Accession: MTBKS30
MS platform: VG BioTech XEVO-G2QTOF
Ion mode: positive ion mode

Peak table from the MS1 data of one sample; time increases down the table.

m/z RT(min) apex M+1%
530.309 6.87 3.0e2 -
453.260 6.87 2.2e2 -
426.314 6.87 2.1e2 -
751.376 6.87 1.9e2 -
407.301 6.87 1.9e2 -
223.990 6.87 1.6e2 -
634.322 6.89 2.3e2 -
267.133 6.89 1.8e2 -
557.315 6.89 1.4e2 -
990.559 6.89 1.1e2 -
976.554 6.91 3.4e2 -
415.227 6.91 2.3e2 -
274.623 6.91 1.9e2 -
124.084 6.91 1.3e2 -
281.154 6.91 1.3e2 -
90.509 6.91 1.3e2 -
228.193 6.95 2.9e2 -
526.243 6.95 1.4e2 -
141.983 6.95 1.2e2 -
183.137 6.96 1.7e2 -
113.016 6.96 1.9e2 -
253.216 6.96 1.5e2 -
530.298 6.96 1.3e2 -
525.216 6.97 3.0e2 -
111.522 6.97 2.2e2 -
112.519 6.97 1.7e2 -
186.979 6.97 1.5e2 -
265.162 6.98 1.7e2 -
148.058 6.98 1.4e2 -
182.986 6.98 2.0e2 -
154.968 6.98 1.3e2 -
169.978 6.99 2.1e2 -
130.052 6.99 1.7e2 -
186.954 6.99 1.6e2 -
197.154 6.99 1.3e2 -
113.059 6.99 1.3e2 -
165.126 6.99 1.1e2 -
163.041 7.00 1.2e2 -
90.502 7.00 1.7e2 -
158.151 7.00 1.6e2 -
471.277 7.00 1.2e2 -
453.262 7.01 2.4e2 -
183.137 7.01 1.6e2 -
147.116 7.01 1.3e2 -
267.174 7.01 2.0e2 -
112.519 7.01 1.8e2 -
489.306 7.01 1.4e2 -
293.205 7.01 1.1e2 -
128.949 7.01 1.7e2 -
171.143 7.01 1.4e2 -
169.085 7.02 2.5e2 -
148.062 7.02 1.6e2 -
186.982 7.02 2.1e2 -
142.120 7.02 1.4e2 -
195.994 7.02 1.1e2 -
488.310 7.03 2.5e2 -
91.505 7.03 2.3e2 -
324.216 7.03 1.5e2 -
185.151 7.03 1.2e2 -
435.266 7.03 2.3e2 -
509.233 7.03 2.2e2 -
186.957 7.03 2.0e2 -
190.957 7.03 1.6e2 -
417.252 7.03 1.4e2 -
417.243 7.04 2.8e2 -
102.033 7.04 1.6e2 -
295.228 7.05 1.7e2 -
167.142 7.05 1.9e2 -
471.266 7.05 1.3e2 -
140.996 7.05 1.3e2 -
184.985 7.05 3.4e2 -
214.088 7.05 2.3e2 -
199.169 7.05 1.4e2 -
171.991 7.05 1.1e2 -
183.134 7.06 1.5e2 -
471.289 7.06 1.3e2 -
130.054 7.06 1.3e2 -
131.532 7.06 1.1e2 -
223.989 7.06 1.1e2 -
139.987 7.06 2.3e2 -
112.518 7.06 1.5e2 -
197.151 7.06 1.1e2 -
130.963 7.07 2.3e2 -
469.257 7.07 1.3e2 -
187.128 7.07 1.2e2 -
184.980 7.07 1.7e2 -
163.039 7.07 1.6e2 -
185.155 7.07 1.6e2 -
293.211 7.07 1.5e2 -
214.087 7.08 1.7e2 -
158.028 7.08 1.5e2 -
149.131 7.08 1.5e2 -
111.523 7.11 2.4e2 -
130.048 7.11 1.8e2 -
130.967 7.12 1.9e2 -
148.060 7.12 1.9e2 -
156.993 7.12 1.2e2 -
110.017 7.12 2.1e2 -
142.119 7.12 1.9e2 -
149.930 7.12 1.3e2 -
